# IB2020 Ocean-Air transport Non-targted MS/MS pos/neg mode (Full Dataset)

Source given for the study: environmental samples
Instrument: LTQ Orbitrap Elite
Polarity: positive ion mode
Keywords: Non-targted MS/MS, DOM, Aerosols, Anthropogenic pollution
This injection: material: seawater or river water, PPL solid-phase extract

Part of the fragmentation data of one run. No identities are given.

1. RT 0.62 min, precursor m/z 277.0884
185.0405/5; 262.1033/22; 277.0881/999

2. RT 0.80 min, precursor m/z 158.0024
97.0068/168; 106.9911/255; 125.0016/999; 130.0069/53; 148.0177/68; 158.0018/94

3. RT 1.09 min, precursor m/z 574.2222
109.1439/21; 152.0700/24; 164.0699/39; 175.0862/32; 195.0757/33; 196.0964/48; 200.0920/22; 204.0031/21; 210.0759/70; 219.0754/48; 221.0922/41; 222.0746/564; 224.0904/999; 238.1059/229; 242.1007/128; 253.0810/31; 253.1166/43; 256.1189/24; 265.0827/22; 279.0956/33; 285.1077/30; 307.9922/24; 333.1270/564; 402.1610/34; 415.1316/74; 416.1408/24; 428.1427/33; 448.1705/46; 460.1695/117; 462.1834/35; 474.1481/57; 476.1640/48; 488.1647/50; 506.1722/155; 538.1961/32; 574.2196/44

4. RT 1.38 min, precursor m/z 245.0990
70.0650/12; 112.0867/17; 144.0654/17; 185.0936/13; 187.0566/8; 199.0753/10; 199.1114/13; 200.0699/5; 200.1082/7; 203.0814/11; 203.1030/20; 213.0718/20; 217.0849/10; 217.0996/8; 217.1224/10; 227.1066/13; 227.1433/10; 236.0264/6; 245.0970/999

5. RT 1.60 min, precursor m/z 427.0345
203.0784/17; 212.0542/21; 213.0866/32; 216.0870/19; 237.0871/21; 239.1034/21; 241.1180/29; 243.0965/17; 244.0798/41; 252.1100/21; 253.1175/25; 257.0771/27; 269.1113/689; 271.1270/285; 283.1286/21; 285.1047/44; 299.1217/124; 300.1287/59; 332.1187/18; 363.1175/17; 391.1088/23; 409.1211/34; 409.1654/20; 409.2319/16; 412.0093/21; 427.0332/999

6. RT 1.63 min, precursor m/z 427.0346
203.0765/19; 209.0909/17; 212.0543/29; 213.0854/19; 216.0847/21; 237.0846/18; 239.1008/18; 241.1170/28; 243.0954/23; 244.0800/38; 253.1152/26; 257.0749/23; 269.1116/727; 271.1272/280; 283.1272/33; 285.1059/54; 299.1216/112; 300.1290/49; 409.1216/31; 427.0336/999

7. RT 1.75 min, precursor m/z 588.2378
136.0614/39; 152.0706/31; 163.0623/38; 164.0700/32; 196.0958/31; 210.0750/67; 222.0747/999; 224.0904/886; 233.0900/88; 235.1067/112; 236.0909/26; 238.1057/508; 242.1015/66; 256.1171/51; 261.0865/63; 267.0959/35; 279.0966/58; 281.1120/63; 293.1141/30; 299.1232/62; 347.1424/480; 371.1213/48; 400.1480/28; 403.1474/40; 429.1486/71; 430.1567/49; 442.1562/39; 456.1702/37; 460.1711/75; 462.1823/49; 474.1835/33; 488.1621/122; 502.1767/59; 520.1877/249; 552.2166/75; 588.2325/46

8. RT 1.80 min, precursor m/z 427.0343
136.0604/17; 203.0772/14; 209.0904/18; 212.0538/29; 213.0855/21; 216.0844/18; 239.1005/27; 240.1084/15; 241.1161/42; 244.0795/34; 253.1158/23; 257.0747/20; 269.1115/716; 271.1270/281; 283.1265/27; 285.1065/53; 299.1220/107; 300.1294/53; 363.1146/16; 367.1110/17; 409.1201/33; 412.0078/17; 427.0334/999

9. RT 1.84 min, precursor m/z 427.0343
136.0609/29; 144.0637/23; 203.0773/21; 209.0897/15; 212.0537/24; 213.0855/39; 237.0865/17; 239.1008/19; 241.1161/32; 243.0960/18; 244.0794/44; 253.1164/18; 257.0758/27; 269.1113/688; 271.1271/283; 283.1255/28; 285.1058/54; 299.1216/128; 300.1287/54; 349.1025/16; 363.1121/19; 381.1227/17; 382.1463/14; 391.1114/19; 409.1168/27; 409.1586/15; 412.0093/21; 427.0331/999

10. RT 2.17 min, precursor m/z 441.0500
217.0937/24; 223.1066/27; 226.0700/31; 227.1012/29; 240.0854/17; 241.1168/30; 251.1006/21; 253.1165/27; 255.1322/17; 257.1118/18; 258.0953/45; 265.1158/17; 267.1312/27; 271.0906/40; 283.1270/787; 285.1425/362; 297.1417/35; 299.1217/68; 313.1373/134; 314.1449/49; 426.0229/17; 441.0488/999

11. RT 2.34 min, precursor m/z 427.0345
203.0769/14; 209.0914/18; 212.0538/28; 213.0853/31; 216.0854/15; 239.1011/20; 241.1168/44; 244.0795/44; 251.1018/14; 253.1173/25; 257.0755/28; 269.1114/689; 271.1270/281; 275.1225/23; 283.1265/29; 285.1059/54; 299.1218/128; 300.1298/47; 363.1173/15; 391.1062/15; 409.1165/19; 409.1623/20; 412.0062/14; 427.0332/999

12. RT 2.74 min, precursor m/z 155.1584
91.0534/166; 92.0597/260; 93.0660/16; 121.0972/740; 155.1581/999

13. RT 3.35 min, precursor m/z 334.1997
316.1880/16; 334.1984/999

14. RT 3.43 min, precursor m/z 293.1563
105.0327/36; 153.1093/19; 171.1197/898; 172.1231/65; 275.1453/53; 293.1557/999

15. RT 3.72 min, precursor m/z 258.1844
142.0858/22; 184.0963/6; 184.1322/6; 184.1693/6; 186.0657/7; 198.0756/7; 198.0905/9; 198.1110/5; 201.1270/5; 202.0860/6; 214.0404/14; 216.1013/8; 226.1067/9; 230.0796/20; 230.1144/28; 238.0405/8; 240.1020/11; 240.1214/7; 240.1949/7; 241.1320/13; 242.0349/10; 258.1836/999

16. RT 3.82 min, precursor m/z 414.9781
341.0753/999; 397.1697/407

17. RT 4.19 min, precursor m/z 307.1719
185.1355/999; 186.1388/83; 307.1717/763

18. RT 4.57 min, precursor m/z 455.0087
57.9623/699; 60.0304/720; 112.9385/787; 154.0854/776; 164.1875/841; 181.1888/841; 229.9645/801; 253.9729/781; 317.2541/828; 321.3183/803; 377.8264/784; 436.1780/999

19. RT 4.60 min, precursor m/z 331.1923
81.0691/34; 93.0689/37; 95.0847/37; 103.0379/31; 107.0845/38; 121.0640/33; 121.1002/29; 123.1158/50; 129.0722/48; 135.0793/36; 137.1311/17; 149.1312/25; 153.0900/23; 163.0742/35; 163.1469/25; 171.1158/20; 173.1312/87; 177.0898/24; 181.0847/34; 187.1469/40; 191.1419/21; 195.1003/33; 243.0993/19; 247.1675/21; 257.1138/20; 257.1507/19; 271.1024/27; 271.1310/24; 285.1469/37; 288.1226/19; 289.1238/40; 299.0991/28; 313.1096/19; 313.1430/38; 313.1804/32; 331.1962/999

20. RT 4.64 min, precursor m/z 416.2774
138.1267/29; 177.1500/31; 178.1571/18; 188.1413/22; 190.1575/113; 218.1889/14; 259.1307/21; 274.2145/279; 354.2774/19; 370.2714/20; 372.2852/14; 380.2549/69; 398.2658/641; 416.2810/999

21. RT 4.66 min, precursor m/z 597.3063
62.9156/45; 66.0876/55; 86.0956/58; 87.0883/54; 89.9787/53; 112.0180/52; 113.0588/63; 123.0422/62; 125.8571/60; 132.9700/59; 139.0747/59; 170.8286/56; 184.0723/92; 231.0991/51; 278.1008/64; 306.0072/80; 358.0740/56; 463.0334/59; 491.1675/95; 579.1971/63; 597.3117/999

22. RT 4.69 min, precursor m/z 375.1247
78.9321/6; 97.9897/6; 125.0583/7; 130.8525/6; 131.1162/14; 166.8258/6; 175.8613/6; 185.0946/9; 241.0858/6; 255.1095/22; 257.1166/7; 273.1210/62; 283.1040/21; 283.1305/12; 287.1331/7; 294.7167/8; 297.0774/7; 301.1152/50; 303.1743/13; 305.0773/6; 315.1290/29; 315.1633/8; 329.1399/15; 343.1228/23; 343.1614/17; 347.1593/27; 356.7633/7; 357.1346/22; 357.1756/25; 375.1208/999

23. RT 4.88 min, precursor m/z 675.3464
176.1058/257; 177.1110/22; 184.0721/23; 206.1155/25; 234.1110/30; 601.3440/250; 602.3468/81; 675.3441/999

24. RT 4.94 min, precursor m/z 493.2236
431.1637/11; 433.1891/8; 449.1746/13; 461.1356/13; 461.1838/15; 475.1549/18; 493.2190/999

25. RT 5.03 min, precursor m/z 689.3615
104.1060/10; 184.0718/26; 190.1213/275; 191.1258/31; 220.1313/123; 248.1262/224; 249.1290/23; 307.1642/25; 615.3593/206; 616.3621/76; 689.3593/999

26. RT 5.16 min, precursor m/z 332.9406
220.9821/27; 222.9798/23; 273.1070/20; 289.8981/34; 301.8978/999; 315.1226/20; 315.1572/29; 332.9413/25

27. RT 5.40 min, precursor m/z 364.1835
363.1457/19; 363.1894/439; 364.1439/28; 364.1824/999

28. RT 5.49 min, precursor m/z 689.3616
176.1057/456; 177.1096/64; 206.1160/59; 216.1004/12; 234.1108/51; 293.1483/11; 601.3438/359; 602.3469/146; 603.3513/12; 689.3592/999

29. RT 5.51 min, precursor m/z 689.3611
56.8908/17; 75.0727/19; 84.0032/15; 108.0833/17; 121.9283/17; 133.9652/15; 165.0909/24; 173.1878/16; 176.1055/343; 177.1134/21; 184.0723/39; 194.8145/20; 206.1159/31; 234.1117/39; 240.9008/17; 247.0927/17; 320.3902/18; 337.3617/17; 438.0135/18; 555.1224/17; 575.0278/17; 580.1085/21; 601.3431/348; 602.3406/24; 689.3608/999

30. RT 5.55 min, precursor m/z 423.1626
227.1054/28; 231.0998/28; 241.1204/27; 243.1000/26; 257.1159/44; 261.1114/28; 271.1317/28; 275.0895/26; 285.1105/47; 299.1243/43; 303.1228/27; 313.1058/31; 313.1418/44; 315.1603/26; 317.1391/42; 327.1207/52; 327.1570/34; 331.0424/59; 331.1161/32; 331.1537/37; 345.1323/71; 345.1697/34; 347.1427/50; 359.0371/42; 359.1460/31; 361.1611/41; 363.1451/51; 373.1257/42; 377.1609/28; 379.1317/33; 379.1724/35; 387.1392/30; 391.1339/87; 405.1486/71; 405.1958/34; 423.1572/999

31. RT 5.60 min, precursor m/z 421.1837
161.0955/36; 198.0202/59; 227.1057/43; 241.1217/35; 255.1369/34; 269.1179/50; 278.1020/38; 283.1325/53; 297.1474/52; 301.1430/37; 315.1200/61; 315.1512/46; 317.1378/36; 325.1410/55; 329.1018/35; 329.1390/56; 329.1751/40; 333.1324/37; 343.1174/53; 343.1533/73; 347.1535/39; 357.1687/72; 359.1477/45; 359.1818/35; 361.1264/61; 361.1672/70; 371.1494/42; 375.1409/35; 375.1782/49; 377.1551/82; 385.1643/46; 389.1172/88; 389.1685/72; 403.1345/40; 403.1738/116; 421.1886/999

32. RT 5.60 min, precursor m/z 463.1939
109.0636/538; 133.0999/381; 139.0740/346; 143.0321/366; 149.0943/359; 175.0745/494; 179.1051/365; 191.1059/352; 203.1049/362; 255.1365/377; 264.0851/435; 269.1136/338; 297.1091/394; 311.1251/420; 311.1604/358; 325.1379/355; 339.1570/445; 343.1529/473; 349.0995/374; 353.1721/353; 357.1671/388; 367.1517/397; 371.1501/429; 385.1635/608; 387.1361/609; 401.1509/653; 403.1359/593; 403.1765/602; 413.1575/664; 417.1908/420; 419.1629/999; 431.1231/944; 431.1766/891; 435.1672/413; 445.1323/979; 445.1837/683

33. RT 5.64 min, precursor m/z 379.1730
140.1426/53; 199.1105/48; 217.1199/52; 221.1151/65; 227.1053/59; 231.1001/60; 231.1344/48; 241.0849/55; 241.1207/60; 245.1152/56; 255.1365/68; 259.0936/65; 259.1304/86; 269.1167/52; 273.1089/66; 273.1478/83; 283.1319/73; 287.0863/56; 287.1250/77; 287.1612/57; 297.1468/59; 301.1064/65; 301.1425/111; 305.1402/53; 315.1581/118; 319.1234/89; 319.1528/125; 329.1373/54; 333.1711/99; 335.1444/77; 343.1533/70; 347.1123/110; 347.1548/100; 361.1262/85; 361.1635/167; 379.1702/999

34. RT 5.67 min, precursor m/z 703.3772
79.9068/12; 84.0068/12; 89.0586/31; 120.0793/13; 143.9433/12; 155.0681/15; 159.8645/13; 184.0722/29; 186.1358/14; 190.1213/392; 191.0669/13; 191.1274/25; 198.1403/12; 220.1312/150; 248.1265/257; 258.9626/13; 307.1626/32; 480.9228/14; 533.2780/31; 535.5264/13; 615.3602/261; 616.3518/30; 638.1791/12; 687.3560/13; 703.3756/999

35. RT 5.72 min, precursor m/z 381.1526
123.0789/42; 131.0695/47; 201.0892/43; 203.1040/43; 215.1054/54; 229.0847/44; 231.1359/47; 233.1154/61; 243.0997/58; 243.1350/42; 247.0935/42; 247.1299/43; 257.1145/76; 261.1088/60; 261.1458/44; 271.0942/54; 271.1301/52; 275.1251/78; 285.1099/55; 285.1437/51; 289.1034/62; 289.1410/58; 303.1203/110; 303.1565/75; 305.1343/52; 317.1371/58; 317.1726/50; 321.1329/76; 331.1145/64; 345.1337/47; 345.1676/43; 349.1250/102; 349.1679/51; 363.1394/96; 363.1812/57; 381.1472/999

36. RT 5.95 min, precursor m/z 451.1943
121.0634/31; 125.0580/35; 131.1167/55; 135.0791/43; 165.0900/32; 212.1260/40; 219.0992/30; 231.0991/31; 243.0996/35; 253.1195/32; 257.1140/36; 271.1304/35; 313.1040/42; 313.1395/31; 331.1527/36; 341.1335/38; 355.1500/44; 359.1440/63; 373.1620/48; 376.2448/84; 377.1609/39; 377.2473/39; 389.1517/41; 391.1378/42; 391.1728/38; 405.1478/37; 405.1888/41; 407.1606/87; 407.2016/51; 419.1195/67; 419.1725/69; 432.3056/53; 433.1411/56; 433.1881/73; 433.3107/52; 451.2008/999

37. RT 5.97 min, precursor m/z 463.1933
127.0381/36; 137.0591/29; 147.0792/31; 149.0948/35; 151.0744/30; 177.0897/29; 231.1012/29; 235.0956/37; 245.1154/29; 261.1107/28; 281.1518/31; 297.1106/33; 297.1475/39; 299.1282/33; 321.1455/39; 325.1410/35; 329.1365/31; 339.1629/57; 343.1541/26; 353.1361/29; 353.1743/31; 367.1508/32; 389.1561/27; 401.1904/32; 403.1347/29; 403.1756/40; 406.2901/44; 407.2964/63; 413.1597/34; 417.1870/39; 419.1587/54; 425.3039/34; 431.1273/41; 431.1743/69; 445.1806/85; 463.1999/999

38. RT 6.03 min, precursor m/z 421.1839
227.1047/41; 241.1203/40; 243.1358/36; 245.1139/38; 255.1360/44; 259.1311/48; 267.1371/47; 269.1164/50; 283.1307/62; 287.1239/49; 297.1460/42; 301.1407/53; 311.1250/57; 311.1606/42; 315.1201/59; 315.1554/75; 325.1406/72; 329.1374/42; 333.1664/41; 343.1156/43; 343.1510/103; 347.1472/47; 357.1733/45; 359.1805/40; 361.1247/54; 361.1646/73; 371.1457/60; 375.1781/70; 377.1542/60; 377.1920/55; 385.1602/48; 389.1147/82; 389.1543/82; 403.1726/124; 403.2106/38; 421.1864/999

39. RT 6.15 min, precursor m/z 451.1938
109.0638/37; 131.1165/43; 135.0794/36; 137.0586/39; 147.0790/37; 153.0536/35; 156.1011/76; 157.1033/51; 167.0689/36; 173.0944/41; 177.0894/36; 215.1051/40; 227.1049/40; 267.1001/41; 295.1293/42; 299.1265/40; 299.1621/42; 313.1071/36; 313.1422/52; 327.1213/36; 341.1354/53; 345.1299/44; 345.1661/35; 355.1500/46; 359.1464/54; 363.1390/38; 369.1655/44; 373.1647/60; 377.1585/40; 389.1523/45; 407.1621/89; 419.1199/118; 419.1747/80; 433.1378/40; 433.1824/78; 451.1990/999

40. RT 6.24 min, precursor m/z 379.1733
173.0953/39; 199.1094/42; 213.0909/39; 217.1221/47; 227.1049/47; 231.1008/49; 241.1212/48; 255.1005/40; 255.1362/68; 259.0934/41; 259.1308/68; 269.1163/66; 273.1093/61; 273.1475/89; 277.1410/41; 283.1313/77; 287.0857/46; 287.1256/85; 287.1634/39; 297.1488/41; 301.1065/39; 301.1424/139; 305.1347/47; 315.0805/40; 315.1582/72; 319.1184/89; 319.1541/131; 329.1371/69; 333.1705/76; 335.1482/41; 343.1522/69; 347.1138/85; 347.1438/108; 361.1640/100; 361.2044/62; 379.1700/999
